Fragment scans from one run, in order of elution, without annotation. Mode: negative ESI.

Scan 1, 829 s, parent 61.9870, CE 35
61.9872 (1.00)
61.9952 (0.26)

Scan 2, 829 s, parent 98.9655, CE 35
69.0384 (0.60)
79.0907 (0.73)
82.9529 (1.00)
95.9734 (0.73)

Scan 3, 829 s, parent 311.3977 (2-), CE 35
237.4443 (0.55)
237.9427 (0.52)
249.9333 (0.61)
250.4341 (0.91)
250.9328 (1.00)
263.4244 (0.44)
271.9285 (0.41)
272.4294 (0.67)
272.9290 (0.41)
284.9193 (0.39)

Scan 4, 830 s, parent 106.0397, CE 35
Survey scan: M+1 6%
59.9953 (0.01)
64.0180 (0.12)
65.0133 (0.16)
79.0289 (0.01)
106.0398 (1.00)

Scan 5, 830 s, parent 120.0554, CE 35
61.9871 (0.03)
65.0132 (0.03)
65.9133 (0.02)
65.9973 (0.03)
79.0288 (0.03)
97.0003 (0.01)
103.9792 (0.01)
105.0321 (0.02)
120.0555 (1.00)

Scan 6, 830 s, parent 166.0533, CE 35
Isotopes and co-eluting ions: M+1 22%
74.9925 (0.03)
79.9561 (0.49)
80.9639 (0.04)
81.0446 (0.02)
97.0395 (0.02)
122.0317 (0.02)
124.0506 (0.03)
139.0504 (0.01)
150.0079 (0.01)
166.0535 (1.00)

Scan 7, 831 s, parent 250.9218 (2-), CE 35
202.9473 (0.28)
215.9372 (0.65)
224.9420 (0.89)
224.9533 (0.31)
225.4424 (0.47)
237.9319 (0.55)
238.4322 (0.41)
246.9488 (0.19)
250.9225 (0.21)
276.9420 (1.00)

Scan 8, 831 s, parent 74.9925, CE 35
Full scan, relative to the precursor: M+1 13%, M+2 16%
74.9926 (1.00)

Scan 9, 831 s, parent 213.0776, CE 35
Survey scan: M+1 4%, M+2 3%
63.9612 (0.10)
64.9690 (0.19)
92.0493 (0.03)
93.0527 (0.03)
136.0428 (0.03)
141.0006 (0.04)
142.0041 (0.05)
147.0998 (0.07)
149.1155 (0.12)
213.0780 (1.00)

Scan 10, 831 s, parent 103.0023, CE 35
57.0331 (0.08)
57.0362 (0.06)
59.0126 (1.00)
74.9926 (0.47)
76.9901 (0.16)

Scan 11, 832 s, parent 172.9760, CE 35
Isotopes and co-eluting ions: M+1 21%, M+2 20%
65.0133 (0.04)
74.9925 (0.51)
90.9702 (0.11)
132.0557 (0.08)
132.9832 (1.00)
133.9840 (0.04)
146.0349 (0.04)
154.9465 (0.10)
154.9586 (0.03)
172.9760 (0.91)

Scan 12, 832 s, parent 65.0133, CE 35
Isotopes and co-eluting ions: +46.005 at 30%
63.9613 (0.01)
64.0054 (0.03)
64.9690 (0.01)
65.0133 (1.00)

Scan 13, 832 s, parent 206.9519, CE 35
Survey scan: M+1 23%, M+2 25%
74.9926 (0.01)
132.9833 (0.06)
148.9611 (0.01)
188.9413 (0.01)
206.9519 (1.00)

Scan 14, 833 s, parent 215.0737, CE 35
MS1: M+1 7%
65.9570 (0.10)
66.9648 (0.23)
93.0527 (0.04)
142.9964 (0.05)
143.9997 (0.05)
144.0081 (0.05)
147.0998 (0.07)
148.9609 (0.12)
149.1155 (0.13)
215.0736 (1.00)

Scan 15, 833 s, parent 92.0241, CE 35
50.0023 (0.08)
51.0057 (0.03)
51.9372 (0.02)
65.0133 (1.00)
92.0241 (0.66)

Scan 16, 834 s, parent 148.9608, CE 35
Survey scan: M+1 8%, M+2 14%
74.9926 (0.58)
75.9933 (0.02)
106.0399 (0.02)
148.9609 (1.00)

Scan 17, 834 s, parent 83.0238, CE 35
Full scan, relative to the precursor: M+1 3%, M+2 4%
65.0133 (0.01)
65.9974 (0.01)
66.9581 (0.01)
78.9893 (0.01)
83.0239 (1.00)

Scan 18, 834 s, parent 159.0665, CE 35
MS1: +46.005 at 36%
65.0133 (0.36)
74.9926 (0.76)
78.9176 (1.00)
93.0527 (0.20)
106.0398 (0.52)
118.0399 (0.18)
132.0556 (0.35)
132.9831 (0.18)
135.9817 (0.20)
159.0666 (0.54)

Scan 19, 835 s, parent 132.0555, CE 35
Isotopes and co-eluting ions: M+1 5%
65.0133 (0.16)
67.0290 (0.72)
71.0126 (0.15)
74.9926 (0.39)
77.0133 (0.07)
81.0447 (0.18)
91.0290 (0.97)
105.0446 (0.32)
115.0025 (0.23)
132.0557 (1.00)

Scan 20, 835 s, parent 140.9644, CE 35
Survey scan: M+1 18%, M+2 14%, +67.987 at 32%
63.9612 (0.05)
74.9925 (1.00)
140.9645 (0.03)

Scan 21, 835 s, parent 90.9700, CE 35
50.0024 (0.06)
64.0050 (0.01)
64.0182 (0.01)
64.0552 (0.01)
74.9896 (0.10)
75.9610 (0.01)
76.0390 (0.01)
90.9701 (1.00)

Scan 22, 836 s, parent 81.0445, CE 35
64.0181 (0.04)
65.0133 (0.18)
78.9578 (0.03)
81.0446 (1.00)

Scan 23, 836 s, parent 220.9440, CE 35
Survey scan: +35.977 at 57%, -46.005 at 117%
74.9926 (1.00)
178.9594 (0.12)
185.9594 (0.17)
190.9743 (0.34)
194.9580 (0.39)
198.9491 (0.18)
203.9641 (0.24)
207.9486 (0.59)
216.9538 (0.39)
220.9451 (0.43)

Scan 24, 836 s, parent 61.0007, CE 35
60.9919 (1.00)

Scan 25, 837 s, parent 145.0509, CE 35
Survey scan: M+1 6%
60.9641 (0.05)
64.0181 (0.07)
65.0134 (0.08)
77.0133 (0.12)
79.0211 (0.06)
100.9246 (0.09)
101.0597 (0.05)
102.0550 (0.05)
118.0398 (1.00)
145.0511 (0.31)

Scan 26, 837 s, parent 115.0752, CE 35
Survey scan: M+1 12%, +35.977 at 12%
71.0126 (0.17)
71.0489 (0.19)
73.0394 (0.19)
74.9925 (0.58)
100.1292 (0.05)
106.0180 (0.05)
115.0752 (1.00)

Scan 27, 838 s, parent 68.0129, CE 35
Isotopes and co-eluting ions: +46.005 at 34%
50.0024 (0.43)
65.9973 (0.04)
68.0129 (1.00)

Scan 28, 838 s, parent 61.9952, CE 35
60.9919 (0.01)
61.9871 (1.00)
61.9951 (0.28)

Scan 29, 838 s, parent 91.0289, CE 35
50.0024 (0.28)
59.9660 (0.05)
63.9014 (0.03)
64.0180 (0.05)
74.9895 (0.49)
75.9609 (0.05)
91.0289 (1.00)

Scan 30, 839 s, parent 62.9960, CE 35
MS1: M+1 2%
60.9919 (0.01)
62.9961 (1.00)

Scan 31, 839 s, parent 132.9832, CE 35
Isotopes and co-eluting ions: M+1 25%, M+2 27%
65.0132 (0.01)
71.0126 (0.02)
74.9925 (0.08)
91.0289 (0.01)
93.0001 (0.02)
106.0398 (0.01)
115.0025 (0.03)
132.9832 (1.00)

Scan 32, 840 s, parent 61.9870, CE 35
61.9871 (1.00)
61.9951 (0.27)

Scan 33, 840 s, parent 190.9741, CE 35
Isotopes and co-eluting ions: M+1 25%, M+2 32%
90.9702 (0.01)
132.9833 (0.02)
150.9586 (0.01)
164.9386 (0.03)
172.9635 (0.01)
190.9742 (1.00)

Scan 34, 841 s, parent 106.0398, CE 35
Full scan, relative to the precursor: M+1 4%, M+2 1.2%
52.9798 (0.01)
56.9868 (0.01)
57.0307 (0.01)
57.0684 (0.01)
59.9953 (0.01)
64.0180 (0.12)
65.0133 (0.17)
79.0289 (0.01)
106.0399 (1.00)

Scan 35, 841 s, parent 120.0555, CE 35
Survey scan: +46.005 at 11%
57.9728 (0.02)
61.9872 (0.04)
65.0133 (0.03)
79.0291 (0.03)
104.0843 (0.02)
120.0555 (1.00)

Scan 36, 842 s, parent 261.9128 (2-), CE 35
74.9926 (0.29)
216.0895 (0.36)
216.1025 (0.23)
235.9335 (0.33)
244.9387 (0.36)
257.9288 (0.99)
258.4293 (0.36)
261.9133 (1.00)
270.9181 (0.36)
271.4188 (0.35)

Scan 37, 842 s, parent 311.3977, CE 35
223.9540 (0.37)
224.9532 (0.34)
236.9439 (0.50)
237.9435 (0.50)
246.9485 (0.33)
249.9335 (0.59)
250.9324 (1.00)
271.9286 (0.70)
272.9291 (0.58)
285.9184 (0.38)

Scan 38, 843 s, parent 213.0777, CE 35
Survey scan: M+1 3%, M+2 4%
63.9612 (0.11)
64.9690 (0.21)
92.0494 (0.03)
93.0527 (0.03)
136.0428 (0.03)
141.0005 (0.04)
142.0042 (0.05)
147.0999 (0.09)
149.1156 (0.12)
213.0781 (1.00)

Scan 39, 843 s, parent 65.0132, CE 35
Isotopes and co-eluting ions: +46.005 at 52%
64.0054 (0.03)
64.9691 (0.01)
65.0133 (1.00)

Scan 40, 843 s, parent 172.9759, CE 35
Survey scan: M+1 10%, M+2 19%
65.0133 (0.04)
74.9926 (0.57)
90.9701 (0.10)
119.0238 (0.04)
132.0557 (0.07)
132.9832 (1.00)
133.9840 (0.03)
146.0350 (0.04)
154.9464 (0.12)
172.9760 (0.89)

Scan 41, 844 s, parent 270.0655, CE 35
64.9690 (0.07)
74.9926 (0.03)
148.1119 (0.06)
194.0337 (0.07)
212.0746 (1.00)
230.9308 (0.04)
239.9592 (0.04)
243.9209 (0.05)
265.9170 (0.07)
270.0657 (0.48)

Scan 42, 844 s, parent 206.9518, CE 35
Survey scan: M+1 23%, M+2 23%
74.9926 (0.01)
132.9833 (0.07)
206.9519 (1.00)

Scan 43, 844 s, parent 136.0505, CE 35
63.9611 (0.17)
65.0132 (0.22)
67.0290 (0.26)
94.0665 (0.12)
95.0239 (0.19)
96.0317 (0.24)
106.0398 (0.20)
118.0397 (0.14)
133.9839 (0.21)
136.0506 (1.00)

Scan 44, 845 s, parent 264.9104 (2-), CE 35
203.9470 (0.34)
216.2645 (0.42)
216.9362 (0.46)
225.4428 (0.30)
225.9416 (0.95)
238.4326 (0.41)
238.9314 (0.80)
251.9209 (0.65)
290.9222 (1.00)
308.9324 (0.50)

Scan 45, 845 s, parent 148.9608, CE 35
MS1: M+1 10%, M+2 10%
74.9926 (0.63)
75.9934 (0.02)
87.0075 (0.02)
106.0399 (0.03)
148.9609 (1.00)

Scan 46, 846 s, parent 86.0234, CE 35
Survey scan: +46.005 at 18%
50.4204 (0.10)
50.5382 (0.10)
54.2079 (0.09)
59.9964 (0.10)
66.3852 (0.10)
69.4315 (0.10)
70.6117 (0.10)
86.0235 (1.00)

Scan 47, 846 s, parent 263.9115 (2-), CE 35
202.9476 (0.35)
215.9371 (0.56)
216.0167 (0.40)
224.9425 (1.00)
225.4428 (0.44)
237.9321 (0.88)
238.4322 (0.38)
250.9224 (0.70)
251.4223 (0.32)
259.9272 (0.45)

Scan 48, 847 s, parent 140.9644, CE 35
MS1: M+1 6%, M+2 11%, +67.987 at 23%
63.9613 (0.07)
74.9926 (1.00)
75.9933 (0.02)

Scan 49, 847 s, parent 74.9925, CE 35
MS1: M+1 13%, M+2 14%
74.9926 (1.00)

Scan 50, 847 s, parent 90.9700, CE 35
50.0024 (0.03)
74.9896 (0.08)
77.9479 (0.01)
90.9701 (1.00)

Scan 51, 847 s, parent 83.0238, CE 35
65.0133 (0.02)
66.9580 (0.01)
76.9232 (0.01)
83.0238 (1.00)

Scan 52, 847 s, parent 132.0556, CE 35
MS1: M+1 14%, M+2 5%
64.0181 (0.06)
65.0133 (0.11)
67.0289 (0.66)
74.9925 (0.47)
81.0445 (0.19)
88.0392 (0.07)
91.0289 (1.00)
105.0446 (0.29)
115.0025 (0.05)
132.0556 (0.77)

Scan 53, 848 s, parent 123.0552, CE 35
58.0286 (0.18)
64.0179 (0.13)
65.0134 (0.12)
79.0293 (0.08)
81.0446 (1.00)
82.0287 (0.30)
95.0128 (0.07)
95.0603 (0.08)
96.0442 (0.07)
123.0553 (0.99)

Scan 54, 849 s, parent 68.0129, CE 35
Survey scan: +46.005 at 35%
50.0024 (0.41)
65.9973 (0.03)
68.0130 (1.00)

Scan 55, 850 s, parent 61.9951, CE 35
60.9919 (0.01)
61.9871 (1.00)
61.9951 (0.28)

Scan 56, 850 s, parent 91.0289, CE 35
50.0024 (0.21)
59.9661 (0.04)
64.0179 (0.03)
65.0134 (0.03)
74.9895 (0.37)
91.0289 (1.00)

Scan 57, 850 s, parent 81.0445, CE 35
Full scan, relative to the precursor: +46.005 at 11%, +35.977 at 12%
64.0181 (0.05)
65.0133 (0.16)
78.9578 (0.02)
81.0446 (1.00)

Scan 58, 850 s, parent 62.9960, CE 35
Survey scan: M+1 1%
60.9919 (0.01)
62.9961 (1.00)

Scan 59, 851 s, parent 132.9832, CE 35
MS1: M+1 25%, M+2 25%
65.0132 (0.01)
71.0125 (0.01)
74.9926 (0.09)
91.0289 (0.01)
93.0002 (0.02)
106.0399 (0.01)
115.0025 (0.01)
132.9833 (1.00)

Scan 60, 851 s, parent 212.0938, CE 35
63.9612 (0.48)
64.9690 (1.00)
92.0493 (0.30)
93.0334 (0.04)
134.0271 (0.04)
136.0427 (0.22)
141.0006 (0.41)
146.0966 (0.39)
148.1122 (0.61)
156.0116 (0.19)

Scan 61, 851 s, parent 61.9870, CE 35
60.9919 (0.01)
61.9871 (1.00)
61.9952 (0.28)

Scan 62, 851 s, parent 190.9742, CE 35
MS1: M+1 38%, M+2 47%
74.9925 (0.01)
90.9702 (0.01)
132.9833 (0.02)
150.9584 (0.01)
164.9385 (0.03)
172.9635 (0.01)
190.9741 (1.00)

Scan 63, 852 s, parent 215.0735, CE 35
65.9570 (0.12)
66.9648 (0.23)
142.9964 (0.05)
143.9997 (0.06)
144.0081 (0.06)
147.0999 (0.08)
148.9609 (0.13)
149.1155 (0.12)
174.9404 (0.04)
215.0736 (1.00)

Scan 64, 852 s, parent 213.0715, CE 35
63.9612 (0.48)
64.9690 (1.00)
92.0494 (0.17)
93.0527 (0.17)
136.0428 (0.14)
141.0005 (0.19)
142.0041 (0.26)
147.0999 (0.35)
149.1156 (0.58)
157.0154 (0.11)

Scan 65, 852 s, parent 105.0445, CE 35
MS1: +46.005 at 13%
61.9161 (0.02)
64.0180 (0.26)
65.0133 (0.07)
72.9128 (0.02)
76.9901 (0.03)
105.0446 (1.00)

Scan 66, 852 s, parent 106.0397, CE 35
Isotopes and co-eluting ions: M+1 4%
59.9953 (0.01)
64.0180 (0.11)
65.0133 (0.15)
67.0788 (0.01)
79.0289 (0.01)
87.9239 (0.01)
106.0398 (1.00)

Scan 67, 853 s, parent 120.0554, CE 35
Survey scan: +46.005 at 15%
65.0132 (0.04)
66.0430 (0.01)
79.0289 (0.04)
80.1101 (0.01)
120.0556 (1.00)

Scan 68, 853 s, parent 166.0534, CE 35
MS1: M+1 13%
74.9926 (0.03)
79.9561 (0.53)
80.9639 (0.04)
90.0084 (0.01)
97.0395 (0.02)
122.0318 (0.02)
124.0505 (0.02)
125.0350 (0.01)
150.0081 (0.02)
166.0535 (1.00)

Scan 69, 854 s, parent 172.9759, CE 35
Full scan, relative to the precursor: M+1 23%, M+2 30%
65.0133 (0.04)
74.9926 (0.46)
90.9702 (0.08)
119.0241 (0.03)
132.0557 (0.09)
132.9833 (1.00)
133.9840 (0.04)
146.0351 (0.04)
154.9464 (0.09)
172.9761 (0.82)

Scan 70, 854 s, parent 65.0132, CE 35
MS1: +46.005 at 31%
64.0054 (0.02)
64.9690 (0.01)
65.0133 (1.00)

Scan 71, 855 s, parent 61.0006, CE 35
60.9919 (1.00)

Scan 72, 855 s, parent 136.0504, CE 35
63.9612 (0.28)
67.0289 (0.26)
78.9579 (0.34)
94.0398 (0.37)
96.0319 (0.28)
106.0399 (0.32)
109.0396 (0.29)
118.0401 (0.63)
133.9843 (0.42)
136.0506 (1.00)

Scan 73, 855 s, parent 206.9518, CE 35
74.9926 (0.01)
132.9833 (0.07)
188.9408 (0.01)
206.9519 (1.00)

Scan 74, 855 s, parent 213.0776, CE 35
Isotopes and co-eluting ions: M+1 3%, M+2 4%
63.9612 (0.10)
64.9690 (0.20)
92.0494 (0.03)
93.0527 (0.03)
136.0428 (0.03)
141.0006 (0.03)
142.0041 (0.05)
147.0999 (0.07)
149.1156 (0.12)
213.0780 (1.00)

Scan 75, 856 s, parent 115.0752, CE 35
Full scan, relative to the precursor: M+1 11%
59.0126 (0.04)
71.0126 (0.10)
71.0490 (0.11)
73.0395 (0.09)
74.9926 (0.41)
115.0753 (1.00)

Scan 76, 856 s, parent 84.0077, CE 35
56.8941 (0.38)
57.0333 (1.00)

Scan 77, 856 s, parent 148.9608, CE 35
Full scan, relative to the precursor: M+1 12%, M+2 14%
74.9926 (0.59)
75.9934 (0.01)
106.0398 (0.01)
148.9609 (1.00)

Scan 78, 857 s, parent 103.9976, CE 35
54.0111 (0.27)
54.0540 (0.28)
60.0030 (0.24)
60.0078 (1.00)
64.0055 (0.25)
78.9544 (0.25)

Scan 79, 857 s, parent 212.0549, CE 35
63.9612 (0.44)
64.9690 (1.00)
92.0493 (0.29)
93.0333 (0.03)
134.0270 (0.03)
136.0427 (0.23)
141.0005 (0.41)
146.0965 (0.38)
148.1122 (0.58)
156.0115 (0.20)

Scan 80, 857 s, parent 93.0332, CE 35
55.0099 (0.01)
65.0133 (0.07)
65.0384 (0.02)
65.9973 (0.03)
66.0167 (0.01)
73.0103 (0.06)
74.9896 (0.02)
88.9157 (0.01)
90.9700 (0.03)
93.0333 (1.00)

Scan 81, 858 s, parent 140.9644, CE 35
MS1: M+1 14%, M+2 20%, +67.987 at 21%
63.9613 (0.04)
74.9925 (1.00)
75.9934 (0.02)
140.9646 (0.02)

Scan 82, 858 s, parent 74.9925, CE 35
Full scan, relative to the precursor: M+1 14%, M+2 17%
74.9926 (1.00)

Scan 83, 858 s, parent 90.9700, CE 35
50.0024 (0.04)
59.9661 (0.01)
64.0181 (0.01)
74.9896 (0.10)
75.9733 (0.01)
84.1194 (0.01)
90.9701 (1.00)

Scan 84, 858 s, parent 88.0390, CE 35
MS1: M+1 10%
60.9060 (0.11)
79.0611 (0.12)
79.0823 (0.10)
79.1098 (0.10)
82.9922 (0.10)
88.0392 (1.00)

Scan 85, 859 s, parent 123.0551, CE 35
58.0286 (0.15)
63.8896 (0.06)
64.0181 (0.11)
65.0134 (0.12)
79.0731 (0.07)
81.0446 (0.90)
82.0286 (0.20)
117.1007 (0.07)
123.0552 (1.00)

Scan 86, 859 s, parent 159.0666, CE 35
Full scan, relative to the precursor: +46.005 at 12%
65.0133 (0.39)
74.9926 (0.70)
76.9902 (0.17)
78.9177 (1.00)
106.0399 (0.67)
118.0401 (0.21)
132.0556 (0.49)
132.9833 (0.22)
135.9815 (0.23)
159.0666 (0.52)

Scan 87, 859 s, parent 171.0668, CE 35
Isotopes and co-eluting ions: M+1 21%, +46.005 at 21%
65.0133 (0.24)
78.9578 (1.00)
89.0133 (0.14)
96.9683 (0.09)
105.0447 (0.17)
127.0755 (0.11)
130.0401 (0.12)
144.0556 (0.30)
148.9609 (0.10)
171.0668 (0.78)

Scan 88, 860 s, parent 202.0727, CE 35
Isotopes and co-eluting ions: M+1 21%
65.0134 (0.42)
74.9927 (0.40)
119.0876 (0.27)
132.0559 (0.38)
135.9817 (0.31)
151.0489 (0.25)
175.0618 (1.00)
175.9667 (0.36)
175.9746 (0.56)
202.0725 (0.51)

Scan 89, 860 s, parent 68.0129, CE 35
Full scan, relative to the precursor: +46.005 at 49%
50.0024 (0.36)
55.0513 (0.01)
65.9973 (0.03)
68.0129 (1.00)

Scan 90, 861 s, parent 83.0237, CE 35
50.0269 (0.01)
51.0316 (0.01)
65.0133 (0.01)
67.8812 (0.01)
83.0239 (1.00)

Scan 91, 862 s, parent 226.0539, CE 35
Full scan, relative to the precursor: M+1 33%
57.0334 (0.91)
63.9613 (0.04)
74.9926 (0.04)
92.0493 (0.09)
93.0331 (0.04)
141.0006 (0.26)
156.0116 (1.00)
212.9419 (0.04)
216.9460 (0.13)
226.0539 (0.56)

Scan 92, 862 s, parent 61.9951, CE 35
60.9919 (0.01)
61.9871 (1.00)
61.9952 (0.28)

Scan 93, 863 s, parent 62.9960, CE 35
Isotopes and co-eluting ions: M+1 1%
62.9961 (1.00)

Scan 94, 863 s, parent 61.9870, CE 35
61.9871 (1.00)
61.9951 (0.27)

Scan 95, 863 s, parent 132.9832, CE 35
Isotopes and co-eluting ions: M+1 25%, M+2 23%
65.0133 (0.01)
74.9926 (0.09)
91.0290 (0.01)
93.0001 (0.02)
115.0025 (0.01)
132.9833 (1.00)

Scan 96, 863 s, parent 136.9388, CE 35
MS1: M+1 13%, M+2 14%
93.0332 (0.01)
136.9390 (1.00)

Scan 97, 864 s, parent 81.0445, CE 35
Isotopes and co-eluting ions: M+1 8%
64.0181 (0.05)
65.0133 (0.16)
78.9579 (0.02)
81.0445 (1.00)

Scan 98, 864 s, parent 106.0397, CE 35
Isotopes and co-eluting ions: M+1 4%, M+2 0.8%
64.0180 (0.11)
65.0133 (0.14)
79.0288 (0.01)
106.0399 (1.00)

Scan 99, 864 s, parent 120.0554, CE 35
61.9871 (0.04)
65.0133 (0.04)
79.0031 (0.02)
79.0289 (0.05)
79.0411 (0.02)
91.9862 (0.01)
93.0082 (0.02)
94.9919 (0.02)
120.0555 (1.00)

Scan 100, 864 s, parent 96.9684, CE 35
79.9561 (1.00)

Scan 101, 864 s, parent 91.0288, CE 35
50.0024 (0.22)
59.9661 (0.03)
64.0182 (0.03)
74.9895 (0.49)
91.0289 (1.00)

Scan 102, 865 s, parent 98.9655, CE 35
81.9519 (0.22)
98.9629 (1.00)

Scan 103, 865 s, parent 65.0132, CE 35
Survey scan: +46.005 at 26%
63.9612 (0.01)
64.0054 (0.02)
64.9690 (0.01)
65.0133 (1.00)

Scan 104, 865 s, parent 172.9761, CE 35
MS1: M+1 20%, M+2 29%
65.0133 (0.07)
74.9926 (0.50)
90.9702 (0.14)
91.0289 (0.08)
132.0557 (0.21)
132.9833 (1.00)
146.0353 (0.14)
154.9465 (0.11)
154.9589 (0.09)
172.9761 (0.78)

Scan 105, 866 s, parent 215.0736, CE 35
65.9570 (0.11)
66.9648 (0.24)
92.0493 (0.04)
93.0527 (0.04)
142.9963 (0.04)
143.9998 (0.05)
144.0080 (0.05)
147.0999 (0.09)
149.1156 (0.14)
215.0736 (1.00)

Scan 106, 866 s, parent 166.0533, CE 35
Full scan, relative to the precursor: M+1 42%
79.9561 (0.47)
80.9639 (0.04)
81.0446 (0.02)
82.0398 (0.02)
90.0084 (0.03)
108.0554 (0.01)
124.0505 (0.05)
136.9391 (0.03)
137.9402 (0.01)
166.0535 (1.00)

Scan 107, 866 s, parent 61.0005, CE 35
60.9919 (1.00)

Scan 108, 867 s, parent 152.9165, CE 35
152.9167 (1.00)
152.9701 (0.01)

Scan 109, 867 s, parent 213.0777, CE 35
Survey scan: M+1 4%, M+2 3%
63.9612 (0.10)
64.9691 (0.21)
92.0494 (0.03)
93.0528 (0.04)
136.0428 (0.03)
141.0007 (0.04)
142.0042 (0.04)
147.1000 (0.07)
149.1156 (0.12)
213.0781 (1.00)

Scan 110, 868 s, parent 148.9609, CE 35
65.0429 (0.02)
72.9919 (0.02)
74.9926 (0.55)
81.0442 (0.02)
87.0074 (0.05)
106.0398 (0.05)
110.0952 (0.02)
118.9315 (0.02)
120.0482 (0.02)
148.9610 (1.00)

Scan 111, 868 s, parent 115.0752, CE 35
71.0126 (0.13)
71.0490 (0.14)
73.0395 (0.15)
74.9925 (0.14)
115.0752 (1.00)

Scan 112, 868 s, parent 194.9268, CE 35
96.9588 (1.00)
136.9389 (0.02)
194.9283 (0.02)

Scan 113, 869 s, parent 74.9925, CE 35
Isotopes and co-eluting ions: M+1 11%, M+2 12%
59.9661 (0.01)
74.9925 (1.00)

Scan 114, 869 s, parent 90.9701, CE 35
50.0024 (0.05)
59.9660 (0.02)
72.9763 (0.01)
74.9895 (0.15)
75.9610 (0.01)
86.8813 (0.01)
90.9701 (1.00)

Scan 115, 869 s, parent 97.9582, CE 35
80.9555 (0.04)
80.9599 (0.01)
81.9519 (0.01)
97.9583 (1.00)

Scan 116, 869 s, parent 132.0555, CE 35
50.0024 (0.05)
64.0180 (0.05)
65.0132 (0.13)
67.0289 (0.59)
74.9925 (0.05)
81.0446 (0.18)
91.0289 (1.00)
93.0000 (0.08)
105.0446 (0.27)
132.0556 (0.86)

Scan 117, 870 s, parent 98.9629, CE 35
81.9519 (0.21)
81.9604 (0.03)
98.9628 (1.00)

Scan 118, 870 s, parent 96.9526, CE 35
79.9561 (1.00)

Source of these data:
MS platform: Q Exactive
Preparation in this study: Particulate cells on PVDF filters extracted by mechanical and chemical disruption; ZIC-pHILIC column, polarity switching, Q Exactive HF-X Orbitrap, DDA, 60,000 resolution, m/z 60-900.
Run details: method: HILIC negative mode DDA; run type: pooled QC; chromatography: HILIC; SeQuant ZIC- pHILIC (150 x 2.1mm,5um); material: Marine particulate matter
Data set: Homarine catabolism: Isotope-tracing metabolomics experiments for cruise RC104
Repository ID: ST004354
